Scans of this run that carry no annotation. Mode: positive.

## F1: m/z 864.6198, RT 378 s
```
184.073 / 11%
806.566 / 100%
864.616 / 17%
```

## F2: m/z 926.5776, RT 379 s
```
184.072 / 15%
732.549 / 100%
758.556 / 10%
758.612 / 3%
782.593 / 2%
783.575 / 3%
866.511 / 1%
866.551 / 3%
926.587 / 17%
```

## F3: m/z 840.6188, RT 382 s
```
184.073 / 13%
655.561 / 3%
782.567 / 100%
840.613 / 20%
```

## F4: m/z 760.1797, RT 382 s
```
86.098 / 3%
125.001 / 7%
166.062 / 1%
184.073 / 100%
185.076 / 36%
186.078 / 10%
497.342 / 2%
757.130 / 3%
758.134 / 3%
```

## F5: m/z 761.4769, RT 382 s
```
125.000 / 3%
184.074 / 100%
185.077 / 48%
186.078 / 35%
187.080 / 5%
759.139 / 5%
```

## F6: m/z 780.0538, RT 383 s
```
125.001 / 1%
146.982 / 1%
184.073 / 58%
185.077 / 7%
186.078 / 1%
575.504 / 2%
597.484 / 9%
721.472 / 13%
758.566 / 71%
759.570 / 100%
760.575 / 51%
761.569 / 1%
```

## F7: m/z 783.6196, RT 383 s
```
86.098 / 3%
125.001 / 7%
184.074 / 100%
185.077 / 43%
496.337 / 2%
497.344 / 3%
781.058 / 13%
```

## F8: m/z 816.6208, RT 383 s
```
184.074 / 15%
758.568 / 100%
816.621 / 14%
```

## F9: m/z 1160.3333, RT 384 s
```
184.072 / 7%
597.477 / 3%
621.477 / 2%
721.474 / 7%
721.498 / 5%
745.477 / 6%
758.568 / 66%
759.565 / 4%
760.577 / 3%
769.605 / 2%
770.568 / 4%
772.585 / 2%
780.546 / 100%
780.688 / 2%
781.064 / 3%
781.538 / 13%
781.574 / 4%
782.568 / 35%
783.579 / 2%
804.553 / 48%
805.548 / 3%
1160.337 / 29%
```

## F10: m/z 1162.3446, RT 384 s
```
184.074 / 11%
758.567 / 100%
759.571 / 24%
760.567 / 6%
761.578 / 2%
780.552 / 2%
781.538 / 1%
782.568 / 29%
783.569 / 27%
784.581 / 10%
804.546 / 1%
806.547 / 2%
806.576 / 2%
806.606 / 2%
807.563 / 6%
808.582 / 47%
809.593 / 2%
809.642 / 1%
```

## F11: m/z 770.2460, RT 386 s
```
146.982 / 3%
184.073 / 44%
185.077 / 3%
196.073 / 4%
502.328 / 2%
503.329 / 1%
575.501 / 4%
576.501 / 3%
579.534 / 3%
580.537 / 8%
581.538 / 16%
597.482 / 12%
598.487 / 11%
721.475 / 17%
722.479 / 15%
723.479 / 1%
758.566 / 100%
759.570 / 93%
760.573 / 11%
761.568 / 3%
762.567 / 2%
762.594 / 1%
```

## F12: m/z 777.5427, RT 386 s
```
184.074 / 3%
185.077 / 1%
319.192 / 1%
443.258 / 1%
478.327 / 11%
490.288 / 1%
502.326 / 13%
503.339 / 1%
575.501 / 5%
592.530 / 1%
637.419 / 1%
649.420 / 5%
649.925 / 1%
664.275 / 1%
737.439 / 3%
758.568 / 5%
759.569 / 2%
760.553 / 1%
760.585 / 1%
761.583 / 1%
772.520 / 1%
777.541 / 100%
```

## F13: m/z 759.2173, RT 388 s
```
86.098 / 4%
125.000 / 9%
166.063 / 1%
184.073 / 100%
184.962 / 3%
185.076 / 24%
496.338 / 3%
497.340 / 2%
502.326 / 1%
576.504 / 1%
756.126 / 3%
757.133 / 9%
```

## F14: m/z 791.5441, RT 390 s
```
184.074 / 100%
185.075 / 12%
502.329 / 4%
504.339 / 3%
522.356 / 3%
551.329 / 3%
605.544 / 8%
606.551 / 69%
650.518 / 40%
733.558 / 3%
758.568 / 30%
759.565 / 5%
782.567 / 39%
783.561 / 11%
784.582 / 31%
789.010 / 3%
```

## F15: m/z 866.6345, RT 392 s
```
184.073 / 11%
808.582 / 100%
866.634 / 18%
```

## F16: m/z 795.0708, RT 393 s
```
184.072 / 69%
185.077 / 11%
579.527 / 9%
597.481 / 7%
601.521 / 5%
621.483 / 5%
623.502 / 12%
625.523 / 5%
647.493 / 5%
745.471 / 5%
747.489 / 10%
758.562 / 26%
759.565 / 19%
780.545 / 29%
781.555 / 24%
782.566 / 28%
783.570 / 21%
784.580 / 91%
785.582 / 84%
786.590 / 100%
787.587 / 59%
788.590 / 20%
```

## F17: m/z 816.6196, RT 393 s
```
184.073 / 14%
758.565 / 100%
816.615 / 17%
```

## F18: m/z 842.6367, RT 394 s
```
184.073 / 12%
784.580 / 100%
842.633 / 14%
```

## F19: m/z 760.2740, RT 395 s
```
86.097 / 2%
125.000 / 3%
184.073 / 100%
185.076 / 29%
186.078 / 10%
758.134 / 3%
```

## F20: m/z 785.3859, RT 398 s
```
86.098 / 3%
125.001 / 7%
184.074 / 100%
185.077 / 38%
496.340 / 2%
497.342 / 2%
602.522 / 2%
783.066 / 14%
```

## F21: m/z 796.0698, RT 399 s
```
86.098 / 1%
125.000 / 2%
184.073 / 100%
185.076 / 4%
602.506 / 1%
623.500 / 9%
624.498 / 6%
747.486 / 12%
748.490 / 7%
748.516 / 2%
758.565 / 2%
759.580 / 1%
766.568 / 17%
767.557 / 2%
780.547 / 1%
781.553 / 2%
782.566 / 2%
784.581 / 78%
785.583 / 64%
786.592 / 3%
790.581 / 2%
796.071 / 12%
```

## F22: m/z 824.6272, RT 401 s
```
184.075 / 14%
766.572 / 100%
824.621 / 19%
```

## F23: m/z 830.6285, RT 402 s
```
184.075 / 16%
647.496 / 11%
771.490 / 10%
772.583 / 100%
```

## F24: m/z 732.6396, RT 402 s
```
86.098 / 1%
124.999 / 3%
184.073 / 100%
185.076 / 25%
714.594 / 7%
730.259 / 3%
```

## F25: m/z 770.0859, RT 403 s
```
86.097 / 2%
125.000 / 4%
184.073 / 100%
185.075 / 20%
186.078 / 5%
627.522 / 2%
628.545 / 4%
629.551 / 2%
641.932 / 2%
727.451 / 2%
732.618 / 3%
734.565 / 4%
735.575 / 3%
753.569 / 2%
754.580 / 5%
756.554 / 2%
758.560 / 4%
759.570 / 2%
768.142 / 2%
```

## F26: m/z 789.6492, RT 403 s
```
146.982 / 2%
184.073 / 63%
185.075 / 3%
186.082 / 2%
604.538 / 4%
605.501 / 2%
606.493 / 13%
611.514 / 3%
729.474 / 8%
730.481 / 46%
731.601 / 100%
742.564 / 3%
746.468 / 2%
768.584 / 2%
771.624 / 6%
772.587 / 13%
784.578 / 11%
785.583 / 2%
786.589 / 3%
787.074 / 3%
```

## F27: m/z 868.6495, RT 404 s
```
184.073 / 10%
810.597 / 100%
868.648 / 18%
```

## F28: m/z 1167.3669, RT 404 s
```
184.071 / 27%
731.599 / 36%
734.569 / 38%
742.569 / 36%
743.571 / 17%
756.547 / 15%
758.569 / 77%
759.573 / 18%
766.567 / 34%
768.587 / 48%
769.591 / 24%
772.575 / 30%
773.593 / 35%
784.582 / 100%
785.580 / 25%
790.564 / 16%
792.579 / 18%
806.562 / 25%
807.569 / 15%
808.574 / 20%
810.592 / 13%
832.576 / 13%
```

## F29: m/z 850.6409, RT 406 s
```
184.073 / 12%
792.586 / 100%
850.637 / 16%
```

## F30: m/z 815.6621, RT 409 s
```
184.074 / 42%
185.078 / 1%
186.078 / 4%
188.085 / 1%
630.539 / 3%
630.555 / 2%
632.508 / 4%
756.505 / 18%
757.568 / 3%
757.621 / 54%
764.527 / 2%
797.643 / 2%
797.675 / 2%
815.654 / 100%
```

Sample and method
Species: Homo sapiens
Study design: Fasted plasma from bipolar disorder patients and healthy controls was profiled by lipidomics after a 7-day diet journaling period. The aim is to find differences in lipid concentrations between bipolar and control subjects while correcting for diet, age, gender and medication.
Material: fasted plasma
Clinical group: healthy control
Method: positive mode QTOF
Project: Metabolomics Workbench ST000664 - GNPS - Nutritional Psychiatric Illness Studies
